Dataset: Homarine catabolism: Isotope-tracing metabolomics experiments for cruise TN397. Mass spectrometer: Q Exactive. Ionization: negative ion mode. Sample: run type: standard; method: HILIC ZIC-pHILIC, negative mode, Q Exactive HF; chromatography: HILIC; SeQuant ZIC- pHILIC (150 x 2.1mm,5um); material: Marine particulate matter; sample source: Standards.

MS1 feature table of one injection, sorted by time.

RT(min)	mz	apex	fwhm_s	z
3.98	135.055	2.8e5	5	-
3.98	160.051	2.6e5	4	-
3.98	160.062	2.4e5	5	-
3.98	174.078	2.2e5	6	-
3.98	112.051	2.1e5	5	-
3.98	187.062	2.0e5	5	-
3.98	133.040	2.0e5	6	-
3.98	119.024	2.0e5	4	-
3.98	146.035	2.0e5	7	-
3.98	213.089	1.7e5	13	-
3.98	152.046	1.7e5	5	-
3.98	158.047	1.7e5	9	-
3.98	96.008	1.7e5	5	-
3.98	127.050	1.6e5	5	-
3.98	174.067	1.6e5	5	-
3.98	183.067	1.5e5	11	-
3.98	204.089	1.5e5	10	-
3.98	122.071	1.5e5	5	-
3.98	115.029	1.4e5	13	-
3.98	93.045	1.4e5	4	-
3.98	191.093	1.3e5	7	-
3.98	151.051	1.3e5	5	-
3.98	199.074	1.3e5	4	-
3.98	201.078	1.3e5	12	-
3.98	196.063	1.2e5	5	-
3.98	149.083	1.2e5	5	-
3.98	210.078	1.2e5	30	-
3.98	143.035	1.1e5	34	-
3.98	110.024	1.1e5	7	-
3.98	117.045	1.0e5	11	-
3.98	170.047	8.6e4	8	-
3.98	126.030	8.3e4	26	-
3.98	199.062	6.3e4	13	-
3.98	103.029	5.9e4	11	-
3.98	218.068	4.3e4	5	-
3.99	74.024	4.2e5	46	-
3.99	99.055	6.3e4	11	-
4.01	152.038	1.2e5	7	-
4.02	61.027	1.1e5	10	-
4.02	311.169	5.5e4	11	-
4.02	115.014	4.5e4	8	-
4.04	82.960	7.9e4	13	-
4.05	101.035	6.7e4	31	-
4.05	108.045	5.4e4	31	-
4.08	154.061	4.9e4	6	-
4.08	108.975	4.7e4	10	-
4.10	240.982	1.1e5	18	-
4.10	170.996	7.1e4	35	-
4.10	149.054	7.1e4	30	-
4.10	134.894	6.6e4	21	-
4.10	83.043	6.2e4	27	-
4.10	137.054	5.5e4	5	-
4.10	141.066	5.3e4	20	-
4.10	96.959	5.1e4	13	-
4.10	114.055	4.9e4	7	-
4.12	114.935	5.9e4	5	-
4.13	61.036	1.3e5	54	-
4.13	320.085	1.1e5	19	-
4.13	221.155	5.4e4	8	-
4.15	109.995	2.3e5	15	-
4.15	208.922	1.4e5	11	-
4.15	81.952	1.3e5	12	-
4.15	445.110	6.9e4	7	-
4.15	141.001	6.9e4	24	-
4.15	114.935	5.4e4	6	-
4.15	129.030	4.9e4	13	-
4.16	211.074	1.0e5	21	-
4.16	224.094	5.2e4	8	-
4.18	178.062	5.0e4	9	-
4.19	61.037	9.4e4	8	-
4.19	61.027	9.2e4	29	-
4.22	102.055	1.8e5	347	-
4.22	131.044	9.4e4	22	-
4.22	152.082	7.0e4	16	-
4.22	108.936	5.9e4	12	-
4.22	112.014	3.8e4	8	-
4.24	282.962	6.5e4	19	-
4.25	123.030	5.6e4	14	-
4.27	187.073	8.3e4	5	-
4.27	218.105	5.4e4	13	-
4.27	180.077	5.2e4	13	-
4.28	144.056	2.6e5	25	-
4.28	225.089	1.4e5	6	-
4.28	117.020	1.3e5	18	-
4.28	134.059	1.1e5	23	-
4.28	189.089	7.4e4	29	-
4.28	178.073	6.4e4	13	-
4.28	243.100	5.9e4	19	-
4.28	227.105	5.5e4	16	-
4.28	116.934	4.7e4	13	-
4.28	107.060	4.4e4	6	-
4.28	165.041	4.3e4	4	-
4.30	121.059	1.1e5	15	-
4.30	61.004	8.8e4	6	-
4.30	137.071	8.2e4	12	-
4.30	96.959	5.3e4	8	-
4.31	115.006	4.0e4	16	-
4.36	239.113	5.0e4	16	-
4.36	129.045	4.5e4	8	-
4.38	200.058	7.2e4	13	-
4.38	93.020	6.9e4	8	-
4.38	164.065	6.3e4	8	-
4.38	151.051	6.0e4	5	-
4.38	178.062	5.7e4	4	-
4.38	126.066	4.7e4	7	-
4.39	117.020	1.1e5	9	-
4.39	155.036	9.1e4	16	-
4.39	230.105	6.8e4	11	-
4.39	71.013	6.7e4	6	-
4.39	191.057	5.6e4	16	-
4.39	176.094	4.4e4	18	-
4.39	85.003	4.3e4	6	-
4.41	114.935	7.3e4	15	-
4.41	154.062	5.2e4	6	-
4.42	87.019	7.0e4	22	-
4.42	164.057	6.5e4	6	-
4.42	336.328	6.1e4	22	-
4.42	103.029	4.3e4	16	-
4.42	100.003	4.0e4	5	-
4.44	76.987	4.4e5	4	-
4.44	214.080	9.1e4	27	-
4.44	61.037	8.6e4	12	-
4.44	159.031	5.5e4	14	-
4.44	129.055	4.3e4	7	-
4.44	119.048	3.8e4	8	-
4.45	131.053	1.8e5	16	-
4.45	61.004	9.7e4	10	-
4.45	90.970	4.9e4	6	-
4.47	99.055	7.3e4	21	-
4.47	116.034	5.7e4	13	-
4.47	139.062	5.5e4	16	-
4.47	151.070	5.4e4	7	-
4.47	123.571	4.5e4	6	-
4.50	61.017	5.2e5	5	-
4.50	101.023	2.0e5	93	-
4.50	61.027	1.3e5	9	-
4.50	66.017	7.2e4	12	-
4.51	498.837	7.7e4	5	-
4.54	148.062	3.3e5	28	-
4.54	63.999	1.0e5	106	-
4.54	117.019	6.7e4	12	-
4.54	82.960	5.5e4	30	-
4.56	238.128	7.1e4	12	-
4.56	141.001	5.3e4	11	-
4.56	126.878	5.1e4	8	-
4.57	226.830	1.7e5	9	-
4.57	213.073	7.6e4	25	-
4.59	316.740	1.2e5	13	-
4.59	114.935	9.6e4	28	-
4.59	270.813	6.4e4	7	-
4.59	96.019	6.1e4	27	-
4.59	227.127	5.8e4	22	-
4.59	171.139	5.7e4	12	-
4.59	221.155	4.7e4	12	-
4.62	61.036	1.6e5	14	-
4.62	179.057	1.2e5	6	-
4.62	158.035	5.5e4	6	-
4.64	179.997	6.5e4	12	-
4.64	129.030	4.8e4	4	-
4.65	209.949	7.6e4	6	-
4.65	139.062	4.8e4	4	-
4.67	108.019	3.6e5	29	-
4.67	164.057	7.8e4	6	-
4.67	132.039	5.9e4	7	-
4.67	96.959	5.3e4	35	-
4.67	103.029	4.5e4	11	-
4.67	149.054	4.3e4	4	-
4.68	122.035	5.3e5	10	-
4.68	76.003	1.5e5	69	-
4.68	63.991	1.1e5	6	-
4.68	93.028	7.1e4	12	-
4.70	61.018	4.3e5	4	-
4.70	167.017	9.8e4	32	-
4.70	218.105	5.1e4	7	-
4.73	284.268	1.3e5	101	-
4.73	141.001	6.5e4	68	-
4.73	128.034	6.3e4	26	-
4.73	333.044	5.0e4	13	-
4.73	222.970	4.2e4	12	-
4.73	116.933	4.1e4	11	-
4.74	82.048	5.2e4	17	-
4.76	96.044	7.9e4	34	-
4.76	97.003	6.7e4	15	-
4.76	108.045	5.9e4	12	-
4.76	91.039	4.8e4	5	-
4.77	377.107	6.8e4	16	-
4.79	117.020	1.3e5	11	-
4.79	94.004	1.2e5	8	-
4.79	147.031	9.1e4	13	-
4.79	132.019	7.6e4	36	-
4.79	193.073	7.4e4	22	-
4.79	230.105	7.3e4	28	-
4.79	241.085	5.1e4	8	-
4.80	61.017	4.8e5	6	-
4.80	146.055	1.3e5	23	-
4.80	151.051	6.7e4	20	-
4.80	122.054	5.1e4	9	-
4.80	182.047	4.0e4	8	-
4.82	188.000	1.1e5	23	-
4.82	61.027	1.1e5	39	-
4.82	61.011	6.9e4	5	-
4.82	61.043	6.2e4	6	-
4.82	77.969	5.0e4	7	-
4.82	339.984	4.8e4	15	-
4.82	123.572	4.7e4	5	-
4.83	106.980	7.3e4	17	-
4.85	61.007	5.4e4	13	-
4.85	134.894	4.4e4	5	-
4.87	165.041	5.7e4	16	-
4.87	152.082	4.8e4	18	-
4.87	223.074	4.3e4	10	-
4.88	155.036	1.1e5	28	-
4.88	168.022	1.0e5	16	-
4.88	196.063	9.9e4	47	-
4.88	117.020	8.7e4	5	-
4.88	227.105	5.1e4	11	-
4.90	267.093	4.8e4	10	-
4.90	78.918	3.8e4	7	-
4.93	169.051	5.7e4	26	-
4.93	116.034	5.5e4	12	-
4.93	123.030	5.1e4	10	-
4.94	61.036	1.3e5	24	-
4.94	237.090	7.3e4	14	-
4.94	77.968	7.0e4	25	-
4.94	215.105	4.7e4	7	-
4.94	176.046	4.4e4	15	-
4.96	84.044	1.2e5	43	-
4.96	179.093	7.9e4	8	-
4.96	126.030	7.2e4	33	-
4.96	193.073	6.9e4	26	-
4.96	139.062	6.7e4	23	-
4.96	66.017	6.4e4	17	-
4.96	103.029	6.4e4	10	-
4.96	107.060	6.0e4	6	-
4.96	97.051	5.7e4	12	-
4.96	170.047	5.5e4	17	-
4.96	141.066	5.2e4	21	-
4.96	157.012	5.0e4	11	-
4.96	117.928	4.3e4	7	-
4.97	124.059	6.8e4	15	-
4.97	149.054	5.5e4	12	-
4.97	129.030	5.2e4	7	-
4.99	228.089	1.0e5	9	-
4.99	143.036	9.8e4	28	-
4.99	147.056	8.4e4	43	-
4.99	119.048	7.8e4	21	-
4.99	159.031	7.4e4	10	-
4.99	126.066	5.7e4	6	-
4.99	176.094	5.6e4	7	-
4.99	180.077	4.0e4	13	-
4.99	115.014	3.9e4	6	-
5.00	61.003	1.1e5	9	-
5.00	114.935	7.0e4	5	-
5.02	80.011	4.6e4	7	-
5.05	137.054	6.1e4	22	-
5.05	61.011	4.9e4	8	-
5.06	266.090	4.0e5	25	1
5.06	533.187	6.5e4	4	-
5.06	171.139	5.5e4	23	-
5.08	329.086	1.6e5	11	-
5.08	135.043	1.5e5	25	-
5.08	117.020	9.7e4	8	-
5.08	336.328	7.0e4	25	-
5.08	114.935	5.8e4	6	-
5.08	473.284	4.3e4	5	-
5.09	477.178	6.4e4	20	-
5.09	288.072	6.0e4	15	-
5.09	78.918	4.3e4	7	-
5.09	118.004	3.8e4	15	-
5.11	116.034	5.6e4	11	-
5.11	80.916	5.3e4	13	-
5.11	199.062	4.8e4	8	-
5.11	222.970	4.2e4	6	-
5.11	215.094	4.1e4	16	-
5.12	114.935	9.2e4	22	-
5.12	302.066	5.2e4	13	-
5.12	176.094	5.1e4	5	-
5.12	187.082	3.8e4	9	-
5.14	123.030	5.7e4	20	-
5.14	61.043	5.2e4	7	-
5.15	61.002	2.0e5	7	-
5.15	97.003	5.2e4	10	-
5.15	115.006	3.9e4	11	-
5.17	237.090	7.2e4	58	-
5.17	205.073	6.7e4	15	-
5.18	119.035	1.0e5	14	-
5.18	179.057	7.6e4	18	-
5.18	110.071	6.8e4	11	-
5.18	72.992	6.3e4	27	-
5.18	135.038	6.2e4	6	-
5.18	189.089	5.9e4	34	-
5.18	255.100	5.2e4	26	-
5.18	149.054	4.7e4	8	-
5.18	162.030	4.2e4	12	-
5.18	215.105	4.2e4	5	-
5.20	96.959	5.7e4	20	-
5.20	238.128	4.8e4	14	-
5.21	134.071	3.6e5	36	-
5.21	108.019	3.4e5	21	-
5.21	121.040	3.1e5	33	-
5.21	89.013	2.9e5	25	-
5.21	148.062	2.7e5	29	-
5.21	198.078	2.5e5	8	-
5.21	123.067	2.0e5	22	-
5.21	160.051	1.9e5	22	-
5.21	202.073	1.8e5	13	-
5.21	216.089	1.7e5	9	-
5.21	117.020	1.6e5	17	-
5.21	122.071	1.5e5	7	-
5.21	188.094	1.4e5	7	-
5.21	156.056	1.3e5	21	-
5.21	146.046	1.1e5	33	-
5.21	176.082	1.0e5	17	-
5.21	191.057	9.3e4	5	-
5.21	187.073	9.2e4	23	-
5.21	125.071	8.9e4	19	-
5.21	132.039	8.0e4	47	-
5.21	178.073	6.6e4	25	-
5.21	229.085	6.5e4	60	-
5.21	126.066	6.4e4	21	-
5.21	243.100	5.9e4	36	-
5.21	85.003	5.7e4	6	-
5.21	187.099	5.3e4	5	-
5.21	129.030	5.2e4	6	-
5.21	125.054	5.0e4	10	-
5.21	114.055	4.6e4	7	-
5.21	180.077	4.5e4	10	-
5.23	108.056	4.2e5	51	-
5.23	138.066	4.1e5	36	-
5.23	99.019	3.7e5	79	-
5.23	93.008	3.6e5	91	-
5.23	149.046	3.5e5	23	-
5.23	144.056	3.3e5	50	-
5.23	119.061	2.6e5	5	-
5.23	189.078	2.5e5	51	-
5.23	107.037	1.9e5	49	-
5.23	184.062	1.7e5	15	-
5.23	200.094	1.5e5	9	-
5.23	225.089	1.4e5	23	-
5.23	142.040	1.3e5	11	-
5.23	166.062	1.2e5	43	-
5.23	239.106	1.1e5	8	-
5.23	80.024	1.1e5	41	-
5.23	203.094	1.0e5	16	-
5.23	176.057	8.9e4	34	-
5.23	93.045	8.8e4	38	-
5.23	115.050	8.6e4	48	-
5.23	200.058	8.3e4	14	-
5.23	129.045	7.8e4	14	-
5.23	159.031	7.7e4	24	-
5.23	224.094	7.4e4	6	-
5.23	218.105	6.4e4	33	-
5.23	78.966	6.3e4	59	-
5.23	108.032	5.8e4	14	-
5.23	223.074	5.1e4	6	-
5.23	192.089	4.9e4	13	-
5.23	172.051	4.2e4	12	-
5.23	80.011	4.2e4	7	-
5.24	119.044	4.3e4	10	-
5.24	116.933	4.1e4	10	-
5.26	68.024	9.1e4	48	-
5.26	115.014	5.5e4	20	-
5.27	213.073	7.9e4	15	-
5.27	71.013	7.3e4	43	-
5.27	194.906	4.9e4	16	-
5.29	142.050	1.1e5	46	-
5.30	61.037	8.2e4	19	-
5.30	157.012	5.6e4	5	-
5.32	199.170	5.8e4	43	-
5.32	164.057	5.8e4	31	-
5.33	172.070	6.0e4	15	-
5.33	103.029	5.4e4	15	-
5.33	139.062	3.9e4	5	-
5.35	61.005	6.7e4	8	-
5.35	90.970	5.4e4	19	-
5.37	94.040	1.5e5	26	-
5.37	211.074	8.0e4	48	-
5.37	66.017	7.1e4	7	-
5.37	293.177	6.4e4	22	-
5.37	148.070	6.0e4	37	-
5.37	129.055	5.1e4	5	-
5.37	83.032	5.1e4	7	-
5.37	106.097	4.2e4	7	-
5.38	117.928	5.1e4	5	-
5.38	80.011	4.2e4	11	-
5.40	96.019	6.2e4	68	-
5.40	124.059	3.9e4	6	-
5.41	117.019	9.2e4	7	-
5.41	239.113	5.0e4	48	-
5.46	61.027	1.2e5	17	-
5.46	82.048	7.0e4	16	-
5.49	235.954	4.4e4	6	-
5.50	205.160	1.6e5	356	-
5.50	96.044	8.0e4	17	-
5.50	171.139	4.6e4	32	-
5.52	108.032	5.9e4	16	-
5.52	123.030	5.9e4	9	-
5.52	176.046	3.9e4	9	-
5.53	117.020	1.3e5	7	-
5.53	61.027	8.1e4	16	-
